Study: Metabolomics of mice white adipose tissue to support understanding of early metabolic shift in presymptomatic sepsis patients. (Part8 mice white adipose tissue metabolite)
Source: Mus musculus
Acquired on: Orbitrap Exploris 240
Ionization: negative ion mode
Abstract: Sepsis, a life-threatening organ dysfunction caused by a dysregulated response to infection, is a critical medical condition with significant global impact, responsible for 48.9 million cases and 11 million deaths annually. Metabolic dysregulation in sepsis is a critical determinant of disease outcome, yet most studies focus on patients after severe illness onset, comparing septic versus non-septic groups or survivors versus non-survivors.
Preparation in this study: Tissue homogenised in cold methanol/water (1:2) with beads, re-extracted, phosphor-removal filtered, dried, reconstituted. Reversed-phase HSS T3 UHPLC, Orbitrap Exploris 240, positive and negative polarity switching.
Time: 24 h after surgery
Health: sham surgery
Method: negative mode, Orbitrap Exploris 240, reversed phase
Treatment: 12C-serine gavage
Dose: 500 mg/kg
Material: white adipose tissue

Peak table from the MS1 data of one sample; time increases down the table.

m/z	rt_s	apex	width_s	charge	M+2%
343.893	870	2.8e4	11	-	-
304.915	871	5.8e4	8	-	-
212.921	871	5.6e4	35	-	-
171.947	871	4.0e4	33	-	-
414.851	871	3.4e4	5	-	-
672.780	871	4.5e4	53	-	-
398.887	872	3.0e4	6	-	-
372.901	873	4.2e4	35	-	-
101.981	873	3.5e4	21	-	-
404.954	873	3.5e4	8	-	-
641.777	873	3.3e4	7	-	-
348.839	873	3.1e4	7	-	-
325.907	874	4.2e4	10	-	-
294.880	874	3.8e4	15	-	-
123.911	874	3.4e4	16	-	-
256.867	874	3.2e4	24	-	-
191.946	875	3.5e4	7	-	-
327.906	875	3.2e4	16	-	-
539.825	875	3.1e4	6	-	-
394.817	875	2.9e4	4	-	-
517.779	875	4.4e4	15	-	-
582.881	875	3.6e4	19	-	-
231.871	875	3.2e4	13	-	-
498.850	875	2.7e4	7	-	-
172.894	876	3.9e4	14	-	-
276.896	876	3.4e4	21	-	-
202.929	876	2.9e4	7	-	-
248.922	877	3.4e4	8	-	-
673.742	877	3.0e4	9	-	-
224.909	877	4.4e4	30	-	-
251.915	877	3.9e4	5	-	-
527.807	877	3.9e4	5	-	-
860.677	877	3.4e4	11	-	-
233.890	878	4.6e4	36	-	-
407.879	878	3.6e4	15	-	-
790.696	878	3.6e4	7	-	-
414.851	878	3.6e4	20	-	-
624.707	878	3.3e4	11	-	-
270.971	879	4.9e4	40	-	-
669.749	879	3.7e4	47	-	-
147.942	879	2.9e4	16	-	-
611.717	879	2.7e4	10	-	-
320.834	879	3.1e4	9	-	-
208.977	879	3.1e4	15	-	-
195.855	879	2.9e4	11	-	-
192.890	879	2.8e4	5	-	-
522.777	879	2.6e4	5	-	-
148.939	880	3.1e4	7	-	-
425.170	881	3.2e4	7	-	-
114.949	881	3.2e4	5	-	-
235.827	881	3.0e4	4	-	-
678.796	881	3.3e4	11	-	-
319.890	881	3.2e4	7	-	-
667.704	883	3.9e4	5	-	-
464.803	883	3.6e4	13	-	-
189.889	883	3.3e4	7	-	-
172.830	883	3.2e4	9	-	-
204.974	883	3.1e4	15	-	-
756.739	883	2.8e4	6	-	-
162.933	883	4.0e4	7	-	-
218.952	883	3.9e4	24	-	-
347.841	884	3.4e4	7	-	-
450.842	884	3.2e4	9	-	-
744.783	884	3.1e4	8	-	-
228.897	885	2.9e4	7	-	-
248.922	885	2.9e4	4	-	-
666.768	885	2.7e4	8	-	-
290.890	885	3.3e4	8	-	-
114.949	885	3.3e4	3	-	-
617.767	885	3.1e4	11	-	-
342.825	885	3.0e4	11	-	-
262.858	886	2.7e4	7	-	-
201.866	887	4.4e4	9	-	-
147.935	887	3.5e4	9	-	-
285.853	887	2.9e4	28	-	-
463.890	887	4.6e4	7	-	-
793.691	887	4.0e4	22	-	-
654.723	887	3.5e4	7	-	-
466.796	887	2.9e4	6	-	-
102.934	888	9.1e4	10	-	-
182.902	888	3.8e4	16	-	-
191.843	888	3.5e4	4	-	-
187.097	888	3.2e4	5	-	-
190.923	888	3.1e4	5	-	-
535.807	888	3.4e4	13	-	-
330.899	888	2.7e4	11	-	-
344.864	888	2.6e4	7	-	-
451.808	889	3.9e4	23	-	-
209.919	889	3.9e4	11	-	-
297.925	889	3.7e4	7	-	-
355.849	889	3.5e4	5	-	-
267.934	889	2.8e4	7	-	-
221.842	890	3.9e4	11	-	-
142.929	890	3.2e4	8	-	-
397.139	890	3.8e4	8	-	-
350.858	890	3.3e4	5	-	-
165.894	890	3.2e4	8	-	-
398.887	890	3.1e4	18	-	-
86.947	890	2.8e4	3	-	-
541.824	891	3.5e4	12	-	-
667.703	891	3.2e4	6	-	-
594.838	892	3.6e4	14	-	-
214.880	892	3.2e4	3	-	-
324.846	892	3.0e4	7	-	-
192.890	892	3.1e4	5	-	-
172.831	893	4.3e4	7	-	-
452.923	893	3.2e4	3	-	-
178.961	894	3.5e4	9	-	-
404.954	894	3.5e4	12	-	-
158.893	894	3.3e4	18	-	-
134.988	894	3.1e4	8	-	-
657.717	894	2.9e4	5	-	-
538.826	894	2.8e4	7	-	-
238.859	896	4.4e4	11	-	-
463.890	896	3.6e4	6	-	-
507.876	896	2.9e4	4	-	-
181.907	896	4.6e4	9	-	-
199.851	896	3.2e4	4	-	-
517.779	896	2.7e4	5	-	-
